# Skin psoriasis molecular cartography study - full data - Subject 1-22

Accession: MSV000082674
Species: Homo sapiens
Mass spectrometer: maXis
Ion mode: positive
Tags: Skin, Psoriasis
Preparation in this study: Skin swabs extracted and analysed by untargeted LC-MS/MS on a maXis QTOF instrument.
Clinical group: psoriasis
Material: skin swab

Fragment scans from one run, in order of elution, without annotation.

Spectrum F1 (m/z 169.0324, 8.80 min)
strong (>30%): 169.031
medium (5-30%): 109.061 150.068 151.008 152.004

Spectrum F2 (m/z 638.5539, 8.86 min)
strong (>30%): 255.265 621.529 638.558
medium (5-30%): 157.126 197.230 252.198 253.236 291.066 309.226 313.314 349.260 432.856 622.522 623.544

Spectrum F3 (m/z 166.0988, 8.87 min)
strong (>30%): 166.097
medium (5-30%): 124.085
weak (<5%): 125.063 125.092

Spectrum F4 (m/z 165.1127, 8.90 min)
strong (>30%): 124.088
medium (5-30%): 125.071 126.072 148.088

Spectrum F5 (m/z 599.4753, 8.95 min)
strong (>30%): 411.366 412.367
medium (5-30%): 317.179 429.155
weak (<5%): 117.093 168.041 171.125 173.132 203.052 279.156 295.170 367.269 422.852 597.012

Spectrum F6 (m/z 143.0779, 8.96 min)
strong (>30%): 85.039 101.071 143.081
medium (5-30%): 109.978

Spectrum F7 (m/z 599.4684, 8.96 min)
strong (>30%): 411.364 412.365
medium (5-30%): 115.073 185.126 274.912 275.272 295.228 317.169 330.087 413.364 413.383 498.976
weak (<5%): 296.193 440.064

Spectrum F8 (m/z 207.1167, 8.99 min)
strong (>30%): 104.053 149.113 165.121 166.102

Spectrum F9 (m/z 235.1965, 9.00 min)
strong (>30%): 86.095
medium (5-30%): 120.090 147.010 217.102

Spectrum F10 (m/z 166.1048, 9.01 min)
strong (>30%): 124.086
medium (5-30%): 125.083 148.090 150.079 151.010

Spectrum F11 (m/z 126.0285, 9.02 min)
strong (>30%): 124.084
medium (5-30%): 126.028

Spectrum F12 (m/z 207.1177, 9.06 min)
strong (>30%): 165.114 166.107
medium (5-30%): 125.087 126.052 139.047 170.027

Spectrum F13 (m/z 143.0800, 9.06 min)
strong (>30%): 101.070 143.078
medium (5-30%): 121.966

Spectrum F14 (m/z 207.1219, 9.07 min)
strong (>30%): 165.114 207.124
medium (5-30%): 147.054 166.091 166.116

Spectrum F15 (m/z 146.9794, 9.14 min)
strong (>30%): 104.046 123.964 146.981
medium (5-30%): 124.966 129.034 130.022 133.959

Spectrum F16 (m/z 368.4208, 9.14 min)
strong (>30%): 368.425
weak (<5%): 248.963

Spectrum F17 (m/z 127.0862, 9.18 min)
strong (>30%): 126.067 127.066
medium (5-30%): 125.995 126.090 126.114 127.094

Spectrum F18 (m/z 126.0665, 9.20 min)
strong (>30%): 126.065
medium (5-30%): 124.092

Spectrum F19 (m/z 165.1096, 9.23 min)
strong (>30%): 124.087
medium (5-30%): 84.044 120.082 125.067

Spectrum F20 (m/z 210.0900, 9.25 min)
strong (>30%): 150.065 152.005 168.081 210.088
weak (<5%): 181.117

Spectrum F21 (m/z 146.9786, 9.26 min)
strong (>30%): 104.045 123.967 146.979
medium (5-30%): 106.004 129.029 133.957

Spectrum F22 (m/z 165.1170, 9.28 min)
strong (>30%): 124.085 165.114
medium (5-30%): 139.096

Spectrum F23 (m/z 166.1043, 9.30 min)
strong (>30%): 84.041 124.091 148.085 149.089
medium (5-30%): 125.078 125.841

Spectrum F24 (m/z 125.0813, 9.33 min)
strong (>30%): 124.087
medium (5-30%): 125.087
weak (<5%): 125.034

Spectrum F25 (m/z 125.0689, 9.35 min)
strong (>30%): 107.059 122.126

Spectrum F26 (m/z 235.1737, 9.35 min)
strong (>30%): 86.097
medium (5-30%): 169.030 177.099 218.112

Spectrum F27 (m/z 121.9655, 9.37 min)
strong (>30%): 121.965 122.097
medium (5-30%): 122.060 122.075

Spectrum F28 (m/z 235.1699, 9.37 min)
strong (>30%): 86.098
medium (5-30%): 169.028 176.084 188.146

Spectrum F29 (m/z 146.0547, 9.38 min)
strong (>30%): 121.967 123.964 146.057
medium (5-30%): 103.956 104.048 105.952 122.966 131.964
weak (<5%): 133.852

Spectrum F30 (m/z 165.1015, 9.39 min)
strong (>30%): 124.087
medium (5-30%): 136.089

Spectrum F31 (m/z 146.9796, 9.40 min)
strong (>30%): 104.045 123.968 146.982
medium (5-30%): 103.047 130.031 133.959

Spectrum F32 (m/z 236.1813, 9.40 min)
strong (>30%): 86.099 236.185
medium (5-30%): 87.978 168.036 169.025 191.026 194.118 234.051

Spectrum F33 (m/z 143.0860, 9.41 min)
strong (>30%): 101.075
medium (5-30%): 121.968

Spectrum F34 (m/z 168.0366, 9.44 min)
strong (>30%): 111.059 124.090 151.010 152.008 168.035
medium (5-30%): 108.999 125.082

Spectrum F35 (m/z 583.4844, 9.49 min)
strong (>30%): 583.492
medium (5-30%): 139.018 184.889 191.044 229.197 298.285 310.811 412.009
weak (<5%): 168.032 201.115 282.286 359.021 469.264 517.296

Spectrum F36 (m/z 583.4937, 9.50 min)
strong (>30%): 583.485
medium (5-30%): 416.193 420.806 536.039
weak (<5%): 206.019 248.848 266.098 297.275 302.798 343.214 421.001 542.249 565.939 581.312

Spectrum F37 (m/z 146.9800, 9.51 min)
strong (>30%): 104.046 123.965 146.978
medium (5-30%): 103.047 130.035

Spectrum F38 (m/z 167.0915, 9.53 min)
strong (>30%): 124.085 125.085 126.092

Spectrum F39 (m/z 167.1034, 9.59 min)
strong (>30%): 124.086 150.065 151.007 167.102
medium (5-30%): 125.097 127.044 152.000

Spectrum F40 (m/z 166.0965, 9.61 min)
strong (>30%): 166.098
medium (5-30%): 123.086 124.086 125.075
weak (<5%): 107.059

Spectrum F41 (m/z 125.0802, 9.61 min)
strong (>30%): 124.087
medium (5-30%): 125.084
weak (<5%): 123.960 124.057 124.149 124.965

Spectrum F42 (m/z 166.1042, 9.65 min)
strong (>30%): 124.090
medium (5-30%): 125.077

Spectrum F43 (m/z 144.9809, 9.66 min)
strong (>30%): 121.967 144.983
medium (5-30%): 104.045 131.959
weak (<5%): 127.091

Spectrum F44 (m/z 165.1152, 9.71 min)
strong (>30%): 165.114
medium (5-30%): 124.085 125.066 149.091

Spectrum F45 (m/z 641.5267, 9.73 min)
strong (>30%): 641.534
weak (<5%): 190.024 258.001 307.146 322.988 389.235 498.997 509.986 639.600

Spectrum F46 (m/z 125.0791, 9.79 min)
strong (>30%): 83.061 85.040

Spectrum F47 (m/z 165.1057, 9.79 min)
strong (>30%): 124.087 148.084

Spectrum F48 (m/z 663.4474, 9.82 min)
strong (>30%): 439.201 495.263 551.317 607.381 663.446
medium (5-30%): 327.072 328.072 383.131 384.151 440.198 496.258 497.253 552.346 628.991

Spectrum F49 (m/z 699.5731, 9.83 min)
strong (>30%): 699.572
weak (<5%): 117.089 175.132 211.098 215.127 273.186 283.116 286.264 305.252 318.300 601.377 678.605 697.316 697.570

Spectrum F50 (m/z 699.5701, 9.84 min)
strong (>30%): 699.574
medium (5-30%): 117.090 175.132
weak (<5%): 97.099 101.099 215.141 234.177 298.209 299.063 311.160 546.382 679.494 697.441 697.563

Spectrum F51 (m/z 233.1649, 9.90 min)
strong (>30%): 86.091 87.978 147.013 152.098 173.023 190.902 215.038
medium (5-30%): 233.168

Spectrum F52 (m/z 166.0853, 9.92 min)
strong (>30%): 124.085

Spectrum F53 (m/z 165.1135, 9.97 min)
strong (>30%): 124.087 165.112
medium (5-30%): 148.087

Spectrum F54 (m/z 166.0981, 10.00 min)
strong (>30%): 166.097
medium (5-30%): 107.061 124.090
weak (<5%): 83.061

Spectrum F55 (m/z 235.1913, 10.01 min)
strong (>30%): 86.096 168.037 190.022 191.013
medium (5-30%): 107.963 169.031 176.063 188.120 191.128 216.991
